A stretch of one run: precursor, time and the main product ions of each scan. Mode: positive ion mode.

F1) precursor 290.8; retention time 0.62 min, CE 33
206.9 100

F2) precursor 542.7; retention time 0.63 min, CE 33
290.8 19
374.7 7
458.1 9
458.7 100

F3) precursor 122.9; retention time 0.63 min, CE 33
122.9 100

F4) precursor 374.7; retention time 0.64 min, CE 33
290.8 100

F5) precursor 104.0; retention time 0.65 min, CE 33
104.0 100

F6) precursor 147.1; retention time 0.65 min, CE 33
129.9 100

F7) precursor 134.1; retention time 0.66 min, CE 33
87.0 25
87.9 27
116.0 100
133.9 5

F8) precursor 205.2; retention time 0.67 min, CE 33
169.0 5
170.0 42
187.0 100
188.0 4

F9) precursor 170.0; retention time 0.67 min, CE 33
71.9 14
77.9 6
87.8 5
89.0 14
94.8 4
102.0 7
106.6 4
108.9 4
123.1 11
123.9 6
124.9 6
126.5 4
132.8 9
134.0 6
141.0 52
142.0 14
150.3 6
151.2 66
152.0 100
153.1 4
156.0 8
170.3 9

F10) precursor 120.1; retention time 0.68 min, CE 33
73.9 88
102.0 100
119.9 52

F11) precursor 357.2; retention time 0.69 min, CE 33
169.9 6
338.3 26
339.2 100

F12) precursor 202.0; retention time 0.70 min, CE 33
98.9 7
112.9 7
129.1 10
130.5 7
137.0 6
140.7 9
144.9 14
147.1 6
155.1 23
156.1 10
157.2 25
159.2 23
166.0 10
169.0 14
170.1 28
172.9 33
174.1 19
175.0 13
183.0 100
184.1 66
185.2 55
188.2 29

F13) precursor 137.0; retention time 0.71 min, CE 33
90.9 37
92.9 4
94.9 2
108.3 6
108.9 14
117.8 2
118.9 100
137.0 12

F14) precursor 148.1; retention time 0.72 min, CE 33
101.9 13
129.0 3
129.9 100
131.0 3

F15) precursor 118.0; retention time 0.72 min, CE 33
86.8 12
99.9 48
101.0 4
117.9 100

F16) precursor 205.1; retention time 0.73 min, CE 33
169.5 13
170.2 28
186.0 14
187.0 100
188.0 5

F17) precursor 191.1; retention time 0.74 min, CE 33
61.8 22
173.0 100
174.0 34

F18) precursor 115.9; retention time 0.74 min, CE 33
69.9 33
97.0 1
116.0 100

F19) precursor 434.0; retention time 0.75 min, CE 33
255.1 65
416.5 33
417.2 100

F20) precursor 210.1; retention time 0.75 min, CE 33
193.0 100

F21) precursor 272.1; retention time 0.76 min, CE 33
254.9 100

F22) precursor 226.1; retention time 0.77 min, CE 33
102.9 20
123.8 100
124.8 6

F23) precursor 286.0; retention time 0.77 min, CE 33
123.9 100
251.0 4

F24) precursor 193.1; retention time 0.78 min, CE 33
129.0 3
138.9 4
147.0 100
156.8 90
164.2 2
164.9 8
174.3 3
175.0 16

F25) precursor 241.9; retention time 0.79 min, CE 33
189.1 21
206.4 6
207.0 16
223.9 100
224.9 32

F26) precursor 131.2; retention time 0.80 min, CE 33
114.0 100
131.0 17

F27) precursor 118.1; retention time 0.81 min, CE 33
72.9 2
99.9 15
100.9 70
117.9 100

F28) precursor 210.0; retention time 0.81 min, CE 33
133.9 2
134.9 4
177.9 3
192.5 21
193.1 100

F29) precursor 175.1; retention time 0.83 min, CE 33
69.9 2
83.9 20
111.9 97
113.1 2
114.9 4
116.0 2
128.0 100
129.0 96
130.1 4
132.1 2
156.1 3
157.0 35
158.0 5

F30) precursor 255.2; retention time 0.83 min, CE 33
123.0 100

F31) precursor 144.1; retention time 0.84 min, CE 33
83.9 100
85.0 2
144.1 39

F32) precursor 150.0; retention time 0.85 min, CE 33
103.0 1
121.0 1
122.0 1
123.0 3
131.0 2
131.9 4
133.1 2
150.0 100

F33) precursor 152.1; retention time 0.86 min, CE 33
123.0 26
124.0 6
133.0 6
134.3 8
134.9 100
152.0 6

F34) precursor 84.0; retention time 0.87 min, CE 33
83.9 100

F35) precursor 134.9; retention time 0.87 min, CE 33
88.0 5
88.9 100
106.7 40
115.9 9
117.0 13
135.0 14

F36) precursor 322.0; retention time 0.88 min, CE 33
277.9 100

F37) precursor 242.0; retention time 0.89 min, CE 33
189.0 17
206.1 3
206.9 14
224.0 100
225.0 24

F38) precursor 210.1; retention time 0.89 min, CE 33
175.0 5
192.9 100

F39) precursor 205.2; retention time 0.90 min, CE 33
72.0 6
149.0 2
169.2 8
170.0 29
184.1 3
186.1 29
187.1 100
188.0 6

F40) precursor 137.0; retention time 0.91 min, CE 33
136.0 100
137.0 10

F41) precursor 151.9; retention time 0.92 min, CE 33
88.9 4
106.9 4
108.8 4
110.0 2
123.0 46
124.1 9
132.9 9
134.1 10
134.9 100
152.2 45

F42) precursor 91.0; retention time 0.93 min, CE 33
73.9 2
90.9 100

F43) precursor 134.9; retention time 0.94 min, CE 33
73.9 5
87.9 5
88.9 91
106.0 6
106.9 30
115.9 23
116.9 15
117.9 2
134.9 100

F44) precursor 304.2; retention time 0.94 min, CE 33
136.0 2
152.0 100
153.0 7
199.1 11
286.7 72

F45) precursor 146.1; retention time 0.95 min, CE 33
59.9 6
85.9 11
86.9 44
103.9 39
127.0 4
127.9 66
128.9 32
146.0 100

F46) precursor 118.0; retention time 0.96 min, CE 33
71.9 100
117.9 26

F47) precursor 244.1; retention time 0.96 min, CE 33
111.8 100

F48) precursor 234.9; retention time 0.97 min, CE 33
72.0 5
116.9 3
117.9 100
161.9 3
163.2 3
179.1 10
187.9 8
189.1 48
189.9 73
190.9 9
199.0 6
201.9 6
205.9 5
207.0 22
216.2 18
217.1 73
218.2 7
220.0 2
234.9 10

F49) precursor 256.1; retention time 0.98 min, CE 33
123.9 100

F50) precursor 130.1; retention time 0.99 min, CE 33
73.9 1
83.0 1
83.8 1
84.9 14
110.9 2
111.9 17
113.0 1
130.1 100

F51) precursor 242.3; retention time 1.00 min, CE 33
177.0 3
219.7 3
223.3 2
224.4 23
225.0 100

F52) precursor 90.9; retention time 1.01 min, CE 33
61.8 3
72.9 9
90.9 100

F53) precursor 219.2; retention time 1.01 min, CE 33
71.9 10
90.0 100
97.8 31
120.0 5
122.0 3
130.0 19
156.1 8
158.0 3
169.9 9
173.0 12
187.0 5
190.9 2
200.1 5
201.2 78
202.1 86
203.2 4

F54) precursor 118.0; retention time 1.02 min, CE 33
71.9 66
85.0 1
98.9 2
99.9 5
100.9 2
118.0 100

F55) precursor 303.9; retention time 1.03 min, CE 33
110.9 2
199.0 19
285.0 4
286.7 100

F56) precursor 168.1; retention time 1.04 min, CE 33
150.0 100

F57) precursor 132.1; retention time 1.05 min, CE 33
69.0 4
85.9 1
86.9 5
112.9 2
114.0 5
115.1 1
132.0 100

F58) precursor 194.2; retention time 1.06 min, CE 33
132.0 100
133.1 6
175.0 10
175.9 5
177.0 4

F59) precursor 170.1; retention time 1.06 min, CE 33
123.9 100
141.1 5
150.9 20
152.1 4
153.0 31

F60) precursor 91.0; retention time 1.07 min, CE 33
61.9 5
72.0 3
73.0 7
90.9 100

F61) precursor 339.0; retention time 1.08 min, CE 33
124.1 6
153.1 5
170.0 100

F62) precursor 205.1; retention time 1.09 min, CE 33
86.0 3
149.1 7
160.0 2
169.0 10
170.1 36
177.1 3
186.1 47
187.0 100
187.9 11

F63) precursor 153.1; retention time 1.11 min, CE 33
107.0 26
136.0 100

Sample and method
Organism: Nicotiana tabacum
Sample: strain: White Burley; method: LC-MS positive ion mode, Thermo LTQ; material: leaf
Project: M-CMV infected Nicotiana tabacum
Repository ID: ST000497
